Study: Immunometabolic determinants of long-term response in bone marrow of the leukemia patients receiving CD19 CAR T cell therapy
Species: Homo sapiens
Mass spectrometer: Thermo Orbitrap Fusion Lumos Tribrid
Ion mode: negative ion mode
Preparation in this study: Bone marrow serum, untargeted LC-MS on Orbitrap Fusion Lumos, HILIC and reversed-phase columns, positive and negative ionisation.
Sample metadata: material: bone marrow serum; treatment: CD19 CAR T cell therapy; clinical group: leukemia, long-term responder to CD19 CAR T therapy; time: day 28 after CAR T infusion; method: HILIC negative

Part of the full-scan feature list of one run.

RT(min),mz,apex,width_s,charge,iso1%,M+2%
4.07,211.977,1.6e5,24,-,-,-
4.08,308.063,8.2e4,18,-,-,-
4.09,342.988,2.0e5,19,-,-,-
4.09,495.118,1.6e5,19,-,-,-
4.09,555.239,1.2e5,19,-,-,-
4.10,363.141,1.5e5,13,-,-,-
4.10,349.089,1.3e5,7,-,-,-
4.11,366.154,2.3e5,20,-,-,-
4.11,179.035,1.5e5,37,-,-,-
4.12,307.061,2.8e5,19,-,-,-
4.12,298.156,2.6e5,94,-,-,-
4.12,243.054,1.6e5,16,-,-,-
4.12,122.025,1.5e5,20,-,-,-
4.12,393.195,1.1e5,14,-,-,-
4.12,545.176,1.1e5,13,-,-,-
4.12,367.045,9.4e4,20,-,-,-
4.13,124.972,1.0e5,94,-,-,-
4.13,227.054,9.9e4,25,-,-,-
4.14,537.246,2.0e5,18,-,-,-
4.14,160.937,1.6e5,21,-,-,-
4.14,359.110,1.2e5,21,-,-,-
4.14,112.060,9.7e4,12,-,-,-
4.14,569.254,8.8e4,19,-,-,-
4.15,112.049,3.4e5,12,-,-,-
4.15,135.066,8.3e4,19,-,-,-
4.16,326.069,8.0e4,14,-,-,-
4.17,82.030,2.5e5,16,-,-,-
4.19,281.036,1.3e6,20,1,12,-
4.19,357.055,1.0e6,18,1,14,-
4.19,129.019,9.9e5,80,-,-,-
4.19,111.020,8.0e5,19,-,-,-
4.19,181.072,7.5e5,17,-,-,-
4.19,325.065,6.1e5,17,-,-,-
4.19,121.051,6.1e5,17,-,-,-
4.19,280.042,4.4e5,19,-,-,-
4.19,113.049,3.8e5,21,-,-,-
4.19,412.022,3.0e5,19,-,-,-
4.19,140.035,2.5e5,17,-,-,-
4.19,84.009,1.5e5,21,-,-,-
4.19,556.331,1.0e5,69,-,-,-
4.19,200.056,6.1e5,17,1,10,-
4.19,353.060,3.3e5,13,-,-,-
4.19,487.132,3.2e5,12,-,-,-
4.19,244.060,2.7e5,18,-,-,-
4.19,417.079,1.8e5,14,-,-,-
4.19,153.031,8.8e4,15,-,-,-
4.19,373.126,8.6e4,14,-,-,-
4.20,152.035,3.1e5,20,-,-,-
4.20,328.079,2.1e5,16,-,-,-
4.20,94.030,8.5e4,29,-,-,-
4.21,110.025,8.8e5,19,-,-,-
4.21,199.007,1.0e5,94,-,-,-
4.22,243.069,3.2e5,16,-,-,-
4.22,360.998,3.1e5,19,-,-,-
4.22,174.041,1.2e5,20,-,-,-
4.23,136.034,1.4e6,6,-,-,-
4.23,379.101,8.1e5,9,1,17,-
4.23,401.083,1.2e5,10,-,-,-
4.24,305.099,6.2e5,17,-,-,-
4.24,246.081,5.2e5,17,-,-,-
4.24,140.986,1.2e5,87,-,-,-
4.24,208.986,9.8e4,32,-,-,-
4.24,104.010,7.8e4,34,-,-,-
4.25,448.137,3.6e5,15,1,24,-
4.25,144.002,7.9e4,24,-,-,-
4.26,290.945,1.7e5,17,-,-,-
4.26,213.113,1.3e5,55,-,-,-
4.26,155.046,1.3e5,22,-,-,-
4.26,276.036,9.3e4,14,-,-,-
4.26,359.071,8.3e4,9,-,-,-
4.27,223.047,2.2e5,18,-,-,-
4.27,247.083,8.8e4,18,-,-,-
4.28,305.013,1.0e6,19,-,-,-
4.28,287.002,2.2e5,20,-,-,-
4.28,334.097,1.5e5,16,-,-,-
4.28,381.117,1.4e5,9,-,-,-
4.28,88.004,1.1e5,110,-,-,-
4.29,291.033,1.3e5,73,-,-,-
4.29,102.020,1.2e5,56,-,-,-
4.29,174.013,8.0e4,22,-,-,-
4.30,92.025,1.1e6,19,-,-,-
4.30,136.028,5.1e5,18,-,-,-
4.30,283.052,1.3e5,20,-,-,-
4.31,333.094,1.2e6,15,-,-,-
4.31,135.034,6.0e5,18,-,-,-
4.31,281.054,4.5e5,18,-,-,-
4.31,261.025,4.2e5,24,-,-,-
4.31,308.074,2.5e5,20,-,-,-
4.31,306.016,9.9e4,26,-,-,-
4.31,161.009,8.5e4,40,-,-,-
4.32,284.089,8.0e5,21,1,12,-
4.32,311.186,8.0e4,45,-,-,-
4.34,135.044,1.0e5,9,-,-,-
4.36,277.086,7.7e5,36,1,12,-
4.36,293.052,2.2e5,15,-,-,-
4.36,135.039,1.6e5,18,-,-,-
4.37,135.036,6.8e5,19,-,-,-
4.37,149.028,2.8e5,30,-,-,-
4.37,255.019,9.1e4,33,-,-,-
4.37,372.105,8.5e4,11,-,-,-
4.37,181.037,8.0e4,9,-,-,-
4.38,234.956,2.4e5,16,-,-,-
4.38,135.041,8.9e4,15,-,-,-
4.39,630.365,2.6e5,18,1,31,-
4.39,323.186,1.0e5,46,-,-,-
4.39,171.008,8.5e4,15,-,-,-
4.40,245.029,7.4e5,17,1,9,-
4.40,288.929,2.1e5,20,-,-,-
4.40,232.059,9.9e4,34,-,-,-
4.40,166.994,8.8e4,98,-,-,-
4.40,216.854,7.9e4,41,-,-,-
4.41,217.034,2.6e5,19,-,-,-
4.41,303.991,1.7e5,18,-,-,-
4.41,340.105,1.6e5,13,-,-,-
4.41,127.051,1.5e5,24,-,-,-
4.44,137.035,1.1e5,21,-,-,-
4.44,135.045,1.1e5,50,-,-,-
4.47,591.320,1.3e5,46,-,-,-
4.48,299.149,1.1e5,101,-,-,-
4.49,257.078,6.0e5,20,-,-,-
4.49,253.108,1.2e5,26,-,-,-
4.49,257.947,7.8e4,39,-,-,-
4.50,300.638,1.0e5,33,-,-,-
4.50,266.060,8.2e4,40,-,-,-
4.53,280.029,8.6e5,29,-,-,-
4.53,253.093,4.8e5,25,1,10,-
4.53,160.936,4.2e5,48,-,-,-
4.53,314.065,2.2e5,21,-,-,-
4.53,158.061,2.1e5,36,-,-,-
4.54,178.297,1.6e5,5,-,-,-
4.54,193.072,9.8e4,18,-,-,-
4.54,251.129,9.4e4,28,-,-,-
4.54,315.127,8.7e4,35,-,-,-
4.55,256.094,1.2e5,14,-,-,-
4.56,144.967,8.9e4,37,-,-,-
4.56,290.176,8.3e4,112,-,-,-
4.57,248.960,7.8e4,41,-,-,-
4.59,87.011,6.2e5,16,-,-,-
4.59,161.036,1.1e5,55,-,-,-
4.61,171.986,1.5e5,35,-,-,-
4.61,87.013,1.1e5,17,-,-,-
4.62,256.969,1.1e5,30,-,-,-
4.63,142.944,8.4e4,54,-,-,-
4.63,307.005,7.8e4,18,-,-,-
4.64,265.056,7.4e5,36,-,-,-
4.64,209.045,5.2e5,23,1,14,-
4.65,255.968,1.1e6,36,-,-,-
4.65,281.032,9.5e4,20,-,-,-
4.66,197.007,1.4e6,25,1,7,-
4.66,290.969,1.1e5,42,-,-,-
4.66,285.888,7.8e4,36,-,-,-
4.67,232.029,1.7e5,22,-,-,-
4.67,611.377,1.7e5,19,-,-,-
4.67,263.950,1.2e5,43,-,-,-
4.67,212.981,1.0e5,21,-,-,-
4.68,583.345,4.5e5,27,-,-,-
4.68,264.073,8.6e4,17,-,-,-
4.68,87.014,8.1e4,21,-,-,-
4.70,175.098,9.4e4,36,-,-,-
4.71,169.012,4.6e5,31,-,-,-
4.71,295.182,8.1e4,101,-,-,-
4.73,582.342,1.4e6,25,-,-,-
4.73,610.373,4.7e5,23,-,-,-
4.73,275.023,3.5e5,20,-,-,-
4.73,606.342,2.2e5,23,1,36,-
4.73,608.358,2.1e5,22,1,39,-
4.73,128.035,1.1e5,44,-,-,-
4.73,584.348,1.1e5,17,-,-,-
4.73,403.174,1.1e5,28,-,-,-
4.73,284.083,8.1e4,32,-,-,-
4.73,761.582,8.0e4,34,-,-,-
4.75,103.957,8.8e4,53,-,-,-
4.76,165.077,6.2e5,21,-,-,-
4.76,194.046,1.9e5,26,-,-,-
4.79,201.113,3.9e5,23,-,-,-
4.79,585.353,1.4e5,32,-,-,-
4.79,83.025,1.1e5,45,-,-,-
4.80,116.934,1.1e5,23,-,-,-
4.81,76.970,8.9e4,41,-,-,-
4.83,177.023,6.5e5,32,1,9,-
4.83,149.945,9.5e4,43,-,-,-
4.88,170.997,1.3e5,24,-,-,-
4.88,159.030,1.2e5,57,-,-,-
4.89,257.176,7.8e4,77,-,-,-
4.90,179.038,3.5e5,46,-,-,-
4.90,251.079,1.8e5,16,-,-,-
4.90,159.056,1.3e5,17,-,-,-
4.90,197.032,1.2e5,17,-,-,-
4.91,211.061,1.8e5,14,-,-,-
4.91,612.262,1.0e5,40,-,-,-
4.91,114.936,1.5e5,175,-,-,-
4.91,263.940,1.5e5,36,-,-,-
4.91,269.082,1.4e5,34,-,-,-
4.91,178.296,1.4e5,6,-,-,-
4.91,558.329,1.0e5,42,-,-,-
4.91,156.991,9.4e4,33,-,-,-
4.93,147.947,1.7e5,50,-,-,-
4.94,498.290,4.1e5,16,1,30,-
4.94,265.075,2.6e5,63,-,-,-
4.94,636.351,1.4e5,30,-,-,-
4.94,532.300,9.0e4,35,-,-,-
4.94,125.900,8.9e4,63,-,-,-
4.94,132.868,8.6e4,58,-,-,-
4.95,111.031,1.4e5,53,-,-,-
4.96,557.321,3.4e5,43,-,-,-
4.97,219.077,1.4e5,43,-,-,-
4.97,194.989,9.4e4,42,-,-,-
4.99,530.302,2.7e5,39,-,-,-
4.99,285.207,7.9e4,52,-,-,-
5.00,508.341,5.8e5,28,-,-,-
5.00,196.994,1.4e5,17,-,-,-
5.01,172.958,1.8e5,23,-,-,-
5.02,95.025,1.4e6,44,-,-,-
5.02,271.155,8.4e4,75,-,-,-
5.03,464.315,9.3e4,27,-,-,-
5.03,531.306,8.2e4,30,-,-,-
5.04,97.041,8.1e4,54,-,-,-
5.07,120.020,3.0e5,35,-,-,-
5.09,598.374,2.6e5,14,1,33,-
5.09,185.043,1.6e5,13,-,-,-
5.09,110.036,1.0e5,16,-,-,-
5.11,164.058,5.1e5,12,1,8,-
5.11,183.052,1.7e5,11,-,-,-
5.12,178.297,1.5e5,3,-,-,-
5.14,73.031,9.5e4,40,-,-,-
5.14,447.297,8.1e4,6,-,-,-
5.16,154.099,2.2e5,40,-,-,-
5.16,249.150,1.0e5,15,-,-,-
5.17,121.066,2.8e5,10,1,10,-
5.17,407.169,1.1e5,50,-,-,-
5.18,106.041,1.3e6,28,-,-,-
5.19,279.614,5.4e5,12,2,30,-
5.19,509.345,1.6e5,29,-,-,-
5.19,436.284,1.1e5,28,1,27,-
5.20,580.362,1.2e6,24,1,29,-
5.20,353.161,1.0e6,9,1,18,-
5.20,341.966,4.1e5,38,1,17,-
5.20,506.325,3.7e5,29,1,30,-
5.20,509.289,1.5e5,6,1,26,-
5.21,568.363,1.1e5,24,1,35,-
5.22,225.186,1.5e5,5,-,-,-
5.22,198.071,1.1e5,10,-,-,-
5.22,107.044,8.3e4,22,-,-,-
5.23,557.356,1.1e5,12,-,-,-
5.23,787.598,9.5e4,3,-,-,-
5.23,329.190,8.8e4,5,-,-,-
5.25,125.036,1.7e5,54,-,-,-
5.26,761.582,9.8e5,4,1,46,12
5.26,157.062,8.5e5,25,-,-,-
5.26,556.353,7.8e5,18,-,-,-
5.26,759.567,4.9e5,3,1,43,-
5.26,137.036,1.4e5,13,-,-,-
5.26,687.546,1.1e5,3,1,41,-
5.26,145.025,1.1e5,13,-,-,-
5.26,223.170,9.8e4,3,-,-,-
5.26,483.274,8.3e4,3,-,-,-
5.26,554.386,7.8e4,16,-,-,-
5.28,554.367,9.9e4,10,-,-,-
5.29,733.551,2.2e5,4,1,40,-
5.29,147.066,1.9e5,11,-,-,-
5.29,553.335,1.2e5,9,-,-,-
5.29,328.232,8.3e4,5,-,-,-
5.29,269.151,7.9e4,5,-,-,-
5.30,411.203,1.6e5,6,-,-,-
5.31,199.170,1.9e5,4,-,-,-
5.32,556.331,3.1e5,3,-,-,-
5.32,310.116,1.2e5,7,-,-,-
5.32,540.368,1.2e5,7,1,37,-
5.33,197.155,1.7e5,3,-,-,-
5.33,524.279,1.5e5,11,1,31,-
5.35,526.316,3.9e5,8,-,-,-
5.35,500.279,3.1e5,10,1,30,-
5.35,223.088,2.5e5,13,-,-,-
5.35,469.172,1.8e5,16,1,29,-
5.35,262.986,8.9e4,6,-,-,-
5.36,199.038,1.3e6,8,1,8,38
5.36,226.057,1.7e5,10,-,-,-
5.36,335.116,1.5e5,8,-,-,-
5.36,447.333,1.5e5,12,-,-,-
5.36,327.130,1.5e5,11,-,-,-
5.37,538.352,3.2e5,4,1,29,-
5.37,206.067,2.1e5,12,-,-,-
5.37,196.048,1.8e5,10,-,-,-
5.37,464.315,1.6e5,4,1,34,-
5.37,248.080,1.5e5,9,-,-,-
5.37,114.031,1.3e5,7,-,-,-
5.37,300.200,8.9e4,4,-,-,-
5.37,157.037,1.1e6,7,1,4,-
5.37,332.021,7.4e5,14,1,19,-
5.37,217.042,6.7e5,14,1,15,-
5.37,277.054,6.3e5,15,-,-,-
5.37,251.077,2.3e5,15,-,-,-
5.37,178.296,1.5e5,4,-,-,-
5.37,186.041,1.4e5,8,-,-,-
5.37,457.244,9.4e4,14,-,-,-
5.38,652.371,1.2e5,7,1,29,-
5.39,207.086,5.8e5,5,1,7,-
5.39,206.082,5.5e5,5,-,-,-
5.39,277.156,2.2e5,5,-,-,-
5.39,209.067,1.1e5,15,-,-,-
5.39,97.004,9.0e4,7,-,-,-
5.40,476.279,8.8e5,10,-,-,-
5.40,245.103,9.5e4,16,-,-,-
5.40,211.061,8.6e4,7,-,-,-
5.40,143.035,8.4e4,20,-,-,-
5.41,236.093,3.5e5,5,1,16,-
5.41,626.347,2.9e5,4,1,36,-
5.41,449.255,1.5e5,8,-,-,-
5.41,171.139,1.3e5,6,-,-,-
5.41,253.093,9.8e4,15,-,-,-
5.41,608.394,7.8e4,3,-,-,-
5.42,202.108,2.8e5,6,-,-,-
5.42,193.070,1.1e5,7,-,-,-
5.42,159.066,1.0e5,20,-,-,-
5.42,192.067,7.9e4,6,-,-,-
5.43,602.347,9.9e5,4,1,37,-
5.43,604.363,5.8e5,3,1,32,18
5.43,528.310,2.6e5,4,1,31,-
5.44,195.052,2.9e5,8,-,-,-
5.44,530.325,1.2e5,4,-,-,-
5.45,173.072,1.0e5,9,-,-,-
5.45,497.168,8.8e4,11,-,-,-
5.45,88.040,8.4e4,10,-,-,-
5.46,464.315,6.6e5,2,-,-,-
5.46,568.363,6.0e5,3,1,29,-
5.46,178.298,2.5e5,4,-,-,-
5.46,161.046,1.8e5,101,-,-,-
5.46,494.326,1.8e5,3,-,-,-
5.46,600.332,9.9e4,3,-,-,-
5.46,432.954,8.2e4,16,-,-,-
5.46,278.057,7.8e4,11,-,-,-
5.47,158.082,4.1e5,11,-,-,-
5.47,135.012,2.5e5,9,-,-,-
5.47,566.346,1.4e5,2,-,-,-
5.47,224.069,9.3e4,4,-,-,-
5.48,283.103,6.7e5,5,1,12,-
5.48,172.098,6.1e5,5,-,-,-
5.48,124.122,6.0e5,277,-,-,-
5.48,119.035,5.4e5,181,-,-,-
5.48,462.300,5.1e5,2,-,-,-
5.48,537.332,4.7e5,3,1,21,-
5.48,81.046,3.9e5,22,-,-,-
5.48,178.296,3.2e5,5,-,-,-
5.48,566.383,3.2e5,3,1,24,-
5.48,117.056,3.0e5,12,-,-,-
5.48,179.056,2.4e5,7,-,-,-
5.48,293.049,2.4e5,7,-,-,-
5.48,495.274,2.4e5,3,-,-,-
5.48,98.036,2.2e5,6,-,-,-
5.48,215.092,1.6e5,11,-,-,-
5.48,116.072,1.4e5,32,-,-,-
5.48,138.590,1.4e5,3,-,-,-
5.48,138.586,1.4e5,3,-,-,-
5.48,78.959,1.3e5,5,-,-,-
5.48,138.031,1.2e5,30,-,-,-
5.48,234.976,1.1e5,6,-,-,-
5.48,492.346,1.0e5,3,-,-,-
5.48,122.033,9.6e4,10,-,-,-
5.48,261.109,8.5e4,3,-,-,-
5.48,157.123,8.5e4,24,-,-,-
5.48,187.098,8.1e4,4,-,-,-
5.48,99.045,7.9e4,73,-,-,-
5.49,500.279,4.0e5,3,-,-,-
5.49,598.374,3.1e5,4,1,34,-
5.49,576.331,1.8e5,5,1,41,-
5.49,530.302,1.8e5,4,1,36,38
5.49,145.051,1.6e5,20,-,-,-
5.49,130.087,1.3e5,6,-,-,-
5.49,582.342,9.2e4,3,-,-,-
5.49,159.103,8.8e4,60,-,-,-
5.50,436.284,1.3e6,2,1,24,-
5.50,478.294,1.2e6,3,1,23,-
5.50,265.019,6.5e5,6,-,-,-
5.50,397.223,5.9e5,3,1,24,-
5.50,540.331,5.3e5,5,1,34,-
5.50,470.259,4.3e5,2,1,29,-
5.50,371.154,4.1e5,2,-,-,-
5.50,385.169,3.4e5,2,-,-,-
5.50,557.321,1.9e5,5,1,30,-
5.50,646.360,1.0e5,3,-,-,-
5.51,466.331,2.5e5,3,-,-,-
5.51,466.294,1.8e5,3,-,-,-
5.52,540.368,6.7e5,3,1,27,-
5.52,108.020,3.3e5,5,-,-,-
5.52,152.023,3.0e5,5,-,-,-
5.52,487.328,2.6e5,2,-,-,-
5.52,215.033,2.5e5,7,-,-,-
5.52,142.066,2.4e5,6,-,-,-
5.52,489.214,1.4e5,2,-,-,-
5.52,296.100,1.0e5,7,-,-,-
5.52,380.007,8.2e4,3,-,-,-
5.53,526.316,1.4e6,2,1,26,-
5.53,452.279,1.3e6,3,1,23,-
5.53,476.279,1.1e6,3,-,-,-
5.53,250.951,5.3e5,5,-,-,-
5.53,214.022,2.1e5,6,-,-,-
5.53,526.294,1.8e5,3,-,-,-
5.53,570.342,1.8e5,5,1,32,-
5.53,325.042,1.4e5,2,-,-,-
5.53,213.017,8.7e4,13,-,-,-
